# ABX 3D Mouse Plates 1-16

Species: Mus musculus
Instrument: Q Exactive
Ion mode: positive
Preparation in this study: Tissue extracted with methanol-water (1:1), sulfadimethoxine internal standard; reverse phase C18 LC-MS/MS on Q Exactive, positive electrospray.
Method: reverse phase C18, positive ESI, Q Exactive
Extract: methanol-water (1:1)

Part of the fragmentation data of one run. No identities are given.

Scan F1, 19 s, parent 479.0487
peak 104.107 24 / peak 136.932 65 / peak 137.046 41 / peak 154.942 91 / peak 172.953 143 / peak 196.952 249 /
peak 201.007 47 / peak 214.963 549 / peak 219.017 22 / peak 226.963 80 / peak 238.963 54 / peak 243.017 49 /
peak 244.973 57 / peak 256.974 49 / peak 261.029 22 / peak 298.984 122 / peak 316.995 171 / peak 359.006 999 /
peak 360.013 23 / peak 377.014 77 / peak 419.027 77 / peak 479.048 50

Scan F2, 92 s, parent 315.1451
peak 60.045 62 / peak 70.065 999 / peak 72.081 277 / peak 83.061 946 / peak 84.081 99 / peak 85.097 61 /
peak 86.097 337 / peak 107.088 68 / peak 130.065 259 / peak 157.097 73 / peak 159.092 120 / peak 188.071 304 /
peak 205.098 90 / peak 269.140 138 / peak 270.124 132 / peak 315.143 786

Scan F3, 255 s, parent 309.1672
peak 76.022 247 / peak 81.071 53 / peak 97.101 58 / peak 119.097 57 / peak 162.023 137 / peak 179.049 84 /
peak 180.012 75 / peak 304.931 68 / peak 309.168 999

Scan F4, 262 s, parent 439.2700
peak 52.963 46 / peak 53.981 46 / peak 64.022 60 / peak 70.065 61 / peak 86.097 99 / peak 95.901 61 /
peak 133.048 68 / peak 177.055 139 / peak 439.270 999

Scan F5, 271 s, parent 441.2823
peak 145.029 32 / peak 177.055 160 / peak 184.004 16 / peak 344.857 16 / peak 441.283 999

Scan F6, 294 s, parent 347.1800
peak 72.081 134 / peak 109.884 57 / peak 136.061 61 / peak 158.048 71 / peak 223.094 255 / peak 264.793 78 /
peak 347.183 999

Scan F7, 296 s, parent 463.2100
peak 67.027 37 / peak 131.927 45 / peak 266.261 42 / peak 389.156 81 / peak 407.167 250 / peak 409.183 999 /
peak 425.176 69 / peak 427.194 769 / peak 428.196 67 / peak 445.206 291 / peak 463.217 100

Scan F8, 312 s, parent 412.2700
peak 85.029 125 / peak 153.865 66 / peak 209.115 280 / peak 280.756 67 / peak 286.059 65 / peak 290.291 71 /
peak 305.770 67 / peak 315.231 90 / peak 412.273 999

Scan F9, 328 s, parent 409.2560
peak 113.075 23 / peak 126.079 27 / peak 135.105 24 / peak 200.148 50 / peak 269.136 27 / peak 274.323 24 /
peak 306.078 24 / peak 409.257 999

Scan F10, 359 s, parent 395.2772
peak 104.955 15 / peak 309.943 18 / peak 395.277 999

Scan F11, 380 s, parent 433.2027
peak 102.926 30 / peak 136.931 141 / peak 154.942 400 / peak 172.952 999 / peak 190.963 297 / peak 192.957 76 /
peak 198.968 40 / peak 210.968 143 / peak 211.976 34 / peak 212.985 47 / peak 228.979 86 / peak 230.994 24 /
peak 415.191 127 / peak 433.203 920

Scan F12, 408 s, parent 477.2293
peak 85.029 52 / peak 136.931 64 / peak 154.942 446 / peak 164.038 42 / peak 172.953 799 / peak 190.963 266 /
peak 193.805 34 / peak 193.825 34 / peak 210.969 456 / peak 228.979 454 / peak 246.992 47 / peak 341.237 150 /
peak 450.316 43 / peak 459.220 59 / peak 477.230 999

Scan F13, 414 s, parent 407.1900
peak 90.948 21 / peak 146.974 24 / peak 223.041 21 / peak 237.058 22 / peak 241.051 40 / peak 255.069 24 /
peak 278.096 27 / peak 281.100 43 / peak 283.114 24 / peak 329.120 77 / peak 331.135 156 / peak 333.151 999 /
peak 334.154 139 / peak 407.192 38

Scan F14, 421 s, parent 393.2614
peak 50.925 48 / peak 50.998 45 / peak 64.020 53 / peak 71.881 57 / peak 84.960 139 / peak 155.011 86 /
peak 318.183 109 / peak 333.243 109 / peak 361.386 68 / peak 393.260 999

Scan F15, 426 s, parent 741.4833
peak 117.003 23 / peak 120.080 26 / peak 293.179 378 / peak 311.189 999 / peak 312.193 39 / peak 329.201 51 /
peak 367.216 314 / peak 413.223 134 / peak 669.527 36

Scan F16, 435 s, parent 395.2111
peak 67.054 20 / peak 84.960 772 / peak 102.970 124 / peak 167.054 20 / peak 323.272 22 / peak 377.200 999 /
peak 378.205 100 / peak 395.213 29

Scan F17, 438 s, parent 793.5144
peak 319.195 826 / peak 320.199 69 / peak 337.205 999 / peak 338.209 67 / peak 393.232 382 / peak 394.235 30 /
peak 439.237 43

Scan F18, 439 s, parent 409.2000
peak 146.974 26 / peak 237.058 38 / peak 255.067 39 / peak 283.115 32 / peak 329.119 21 / peak 331.136 96 /
peak 333.151 242 / peak 334.157 26 / peak 335.167 999 / peak 336.170 100 / peak 351.162 33 / peak 353.179 27 /
peak 409.204 42

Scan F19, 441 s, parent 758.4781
peak 105.034 24 / peak 144.117 28 / peak 184.074 31 / peak 190.833 28 / peak 204.009 42 / peak 252.081 53 /
peak 274.102 35 / peak 295.059 31 / peak 327.139 30 / peak 330.165 232 / peak 331.172 999 / peak 332.176 140 /
peak 404.203 219 / peak 581.441 38 / peak 601.512 28

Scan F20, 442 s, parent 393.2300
peak 51.928 28 / peak 56.965 60 / peak 62.063 26 / peak 78.111 31 / peak 133.959 28 / peak 136.932 28 /
peak 155.911 28 / peak 182.867 32 / peak 319.195 999 / peak 320.198 132 / peak 323.070 30 / peak 337.205 996 /
peak 338.209 73

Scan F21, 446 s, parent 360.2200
peak 56.965 53 / peak 57.913 44 / peak 81.104 46 / peak 91.055 71 / peak 121.102 53 / peak 274.221 56 /
peak 319.195 999 / peak 337.205 932

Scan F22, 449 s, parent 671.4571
peak 50.052 37 / peak 103.898 41 / peak 246.151 43 / peak 296.935 42 / peak 317.179 999 / peak 318.180 59 /
peak 319.194 244 / peak 335.190 192 / peak 337.205 316 / peak 422.065 44 / peak 468.893 46

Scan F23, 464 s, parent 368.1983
peak 56.965 365 / peak 123.012 61 / peak 167.156 56 / peak 237.080 67 / peak 368.200 999

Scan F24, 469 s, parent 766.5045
peak 55.935 39 / peak 69.070 40 / peak 72.937 38 / peak 90.948 46 / peak 151.977 56 / peak 214.030 41 /
peak 238.064 45 / peak 251.073 49 / peak 252.081 80 / peak 256.076 128 / peak 270.092 68 / peak 334.160 150 /
peak 336.175 999 / peak 337.182 445 / peak 339.290 454 / peak 354.186 63 / peak 355.194 362 / peak 356.199 41 /
peak 410.212 181 / peak 411.219 71 / peak 488.553 39 / peak 535.633 40

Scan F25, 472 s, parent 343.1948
peak 56.965 81 / peak 86.097 49 / peak 90.970 30 / peak 110.133 38 / peak 184.074 356 / peak 219.014 34 /
peak 236.803 34 / peak 245.032 45 / peak 259.048 47 / peak 264.269 136 / peak 312.791 37 / peak 343.196 999

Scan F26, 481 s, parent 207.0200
peak 115.964 999 / peak 116.972 41 / peak 133.975 325 / peak 148.087 34 / peak 156.991 43 / peak 165.114 59 /
peak 165.991 68 / peak 184.002 119

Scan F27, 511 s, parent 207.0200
peak 115.964 999 / peak 116.972 61 / peak 124.087 21 / peak 133.975 353 / peak 156.991 34 / peak 165.114 41 /
peak 165.991 53 / peak 184.002 101

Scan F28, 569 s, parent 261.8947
peak 67.037 725 / peak 195.975 999

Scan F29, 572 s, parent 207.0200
peak 115.964 999 / peak 116.972 66 / peak 133.975 367 / peak 148.087 28 / peak 156.991 26 / peak 165.114 40 /
peak 165.991 74 / peak 166.098 28 / peak 184.002 107

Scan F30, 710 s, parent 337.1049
peak 81.059 47 / peak 116.972 58 / peak 135.971 48 / peak 206.891 50 / peak 214.871 54 / peak 218.869 280 /
peak 232.873 50 / peak 233.821 44 / peak 272.866 74 / peak 290.878 54 / peak 308.901 248 / peak 337.105 999
